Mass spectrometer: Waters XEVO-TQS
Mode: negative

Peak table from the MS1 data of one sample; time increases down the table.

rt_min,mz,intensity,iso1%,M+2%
8.67,293.145,2.2e6,-,-
8.67,137.128,1.7e6,-,-
8.67,195.900,1.7e6,-,-
8.67,136.936,1.4e6,-,-
8.67,185.208,1.4e6,-,-
8.67,184.824,1.4e6,-,-
8.67,293.209,1.2e6,-,-
8.71,116.897,2.7e6,-,-
8.71,232.903,2.5e6,-,-
8.71,165.362,2.2e6,-,-
8.71,110.750,1.7e6,-,-
8.71,127.781,1.5e6,-,-
8.71,294.937,1.5e6,-,-
8.76,110.814,2.6e6,-,-
8.76,208.960,2.4e6,-,-
8.76,137.192,1.7e6,-,-
8.76,309.149,1.6e6,-,-
8.80,264.593,2.7e6,-,-
8.80,120.802,2.5e6,-,-
8.80,194.299,1.7e6,-,-
8.80,164.401,1.4e6,-,-
8.80,134.823,1.3e6,-,-
8.80,251.085,1.2e6,-,-
8.85,293.017,2.5e6,-,-
8.85,141.289,2.1e6,-,-
8.85,154.414,1.9e6,-,-
8.85,155.246,1.8e6,-,-
8.85,294.873,1.7e6,-,-
8.85,208.512,1.4e6,-,-
8.85,136.744,1.3e6,-,-
8.85,133.351,1.3e6,-,-
8.85,127.973,1.2e6,-,-
8.85,286.935,1.1e6,-,-
8.85,256.206,1.0e6,-,-
8.89,195.132,4.1e6,-,-
8.89,172.980,3.7e6,-,-
8.89,191.418,1.9e6,-,-
8.89,195.580,1.9e6,-,-
8.89,111.070,1.6e6,-,-
8.89,136.872,1.6e6,-,-
8.89,294.425,1.0e6,-,-
8.93,194.555,4.7e6,-,-
8.93,208.896,2.7e6,-,-
8.93,209.024,1.8e6,-,-
8.93,253.069,1.6e6,-,-
8.93,120.610,1.4e6,-,-
8.98,154.862,2.8e6,-,-
8.98,209.152,1.8e6,-,-
8.98,195.324,1.7e6,-,-
8.98,127.909,1.4e6,-,-
8.98,120.546,1.3e6,-,-
8.98,227.142,1.3e6,-,-
8.98,216.899,1.2e6,-,-
9.02,154.478,2.9e6,-,-
9.02,286.807,1.4e6,-,-
9.02,173.813,1.2e6,-,-
9.02,250.829,1.0e6,-,-
9.07,172.788,4.8e6,-,-
9.07,173.044,4.8e6,-,-
9.07,172.596,3.4e6,-,-
9.07,172.532,3.2e6,-,-
9.07,173.236,3.2e6,-,-
9.07,208.832,2.9e6,-,-
9.07,232.455,1.7e6,-,-
9.07,116.576,1.5e6,-,-
9.07,253.005,1.4e6,-,-
9.07,195.836,1.2e6,-,-
9.07,253.261,1.2e6,-,-
9.11,172.660,3.6e6,-,-
9.11,116.512,1.9e6,-,-
9.11,208.576,1.6e6,-,-
9.11,272.467,1.2e6,-,-
9.11,286.679,8.7e5,-,-
9.15,195.068,6.0e6,-,-
9.15,172.916,4.9e6,-,-
9.15,173.108,4.3e6,-,-
9.15,172.724,4.1e6,-,-
9.15,286.551,2.0e6,-,-
9.15,209.216,1.5e6,-,-
9.15,286.871,1.4e6,-,-
9.15,136.680,1.2e6,-,-
9.15,292.761,1.1e6,-,-
9.15,77.137,1.0e6,-,-
9.15,292.697,9.6e5,-,-
9.20,286.999,2.9e6,-,-
9.20,154.734,2.5e6,-,-
9.20,233.160,2.3e6,-,-
9.20,154.606,2.1e6,-,-
9.20,208.704,2.0e6,-,-
9.20,155.182,1.6e6,-,-
9.20,287.063,1.2e6,-,-
9.20,140.521,1.0e6,-,-
9.24,154.990,2.4e6,-,-
9.24,233.224,1.8e6,-,-
9.24,286.423,1.1e6,-,-
9.29,94.488,5.7e6,-,-
9.29,154.542,2.4e6,-,-
9.29,232.583,2.0e6,-,-
9.29,208.448,1.3e6,-,-
9.29,136.808,1.1e6,-,-
9.33,172.852,4.6e6,-,-
9.33,115.104,2.6e6,-,-
9.33,232.839,2.1e6,-,-
9.33,156.783,8.9e5,-,-
9.37,173.300,1.7e6,-,-
9.37,233.352,9.0e5,-,-
9.42,267.154,2.1e6,-,-
9.42,293.081,1.9e6,-,-
9.42,232.327,1.3e6,-,-
9.42,286.743,1.2e6,-,-
9.42,173.364,9.1e5,-,-
9.51,292.825,1.8e6,-,-
9.51,136.104,9.7e5,-,-
9.55,172.404,2.6e6,-,-
9.55,141.161,1.7e6,-,-
9.59,114.784,2.1e6,-,-
9.59,197.244,1.8e6,-,-
9.59,632.476,1.1e6,-,-
9.64,116.448,1.5e6,-,-
9.64,137.192,1.2e6,-,-
9.64,274.836,1.0e6,-,-
9.64,59.914,6.5e5,-,-
9.68,114.528,1.1e6,-,-
9.68,479.619,1.0e6,-,-
9.68,208.512,9.4e5,-,-
9.72,140.841,1.6e6,-,-
9.72,631.964,1.4e6,-,-
9.72,241.290,9.2e5,-,-
9.72,240.970,8.5e5,-,-
9.77,154.670,2.5e6,-,-
9.77,116.769,2.2e6,-,-
9.77,310.941,1.6e6,-,-
9.77,311.390,1.3e6,-,-
9.77,293.401,1.2e6,-,-
9.81,114.848,2.3e6,-,-
9.81,398.899,2.0e6,-,-
9.81,140.905,1.7e6,-,-
9.81,140.649,1.7e6,-,-
9.81,324.705,1.5e6,-,-
9.81,498.695,1.5e6,-,-
9.81,297.242,7.8e5,-,-
9.86,421.176,2.1e6,-,-
9.86,399.091,1.8e6,-,-
9.86,77.265,1.2e6,-,-
9.86,269.202,1.2e6,-,-
9.86,120.930,1.0e6,-,-
9.86,398.579,9.0e5,-,-
9.90,196.540,2.1e6,-,-
9.90,452.414,1.8e6,-,-
9.90,338.853,1.1e6,-,-
9.90,695.396,8.0e5,-,-
9.94,420.919,1.8e6,-,-
9.94,339.045,1.5e6,-,-
9.94,310.877,1.5e6,-,-
9.94,179.575,1.5e6,-,-
9.94,398.643,1.3e6,-,-
9.99,208.960,1.6e6,-,-
9.99,266.641,1.5e6,-,-
10.03,292.889,2.2e6,-,-
10.03,283.798,1.5e6,-,-
10.03,170.932,1.3e6,-,-
10.08,479.875,2.2e6,-,-
10.08,293.081,1.9e6,-,-
10.08,281.301,1.8e6,-,-
10.08,293.337,1.7e6,-,-
10.08,135.527,1.1e6,-,-
10.12,135.975,1.7e6,-,-
10.12,398.707,1.7e6,-,-
10.12,293.209,1.6e6,-,-
10.12,398.771,1.2e6,-,-
10.12,576.212,8.9e5,-,-
10.16,179.511,3.0e6,-,-
10.16,256.526,2.5e6,-,-
10.16,252.813,2.1e6,-,-
10.16,252.941,2.1e6,-,-
10.16,253.005,2.0e6,-,-
10.16,425.144,1.8e6,-,-
10.16,264.529,1.4e6,-,-
10.21,179.767,2.5e6,-,-
10.21,154.670,2.0e6,-,-
10.21,481.155,1.8e6,-,-
10.21,180.279,1.7e6,-,-
10.21,151.405,1.1e6,-,-
10.21,253.133,9.9e5,-,-
10.25,136.104,1.7e6,-,-
10.25,199.101,1.5e6,-,-
10.30,296.986,2.1e6,-,-
10.30,266.833,1.6e6,-,-
10.30,118.497,1.6e6,-,-
10.30,242.186,1.5e6,-,-
10.30,421.304,1.3e6,-,-
10.30,421.432,1.3e6,-,-
10.30,268.818,1.2e6,-,-
10.34,150.445,1.9e6,-,-
10.34,268.946,1.9e6,-,-
10.34,632.732,1.8e6,-,-
10.34,252.877,1.4e6,-,-
10.34,116.769,1.4e6,-,-
10.34,631.900,9.7e5,-,-
10.38,451.454,4.9e6,-,-
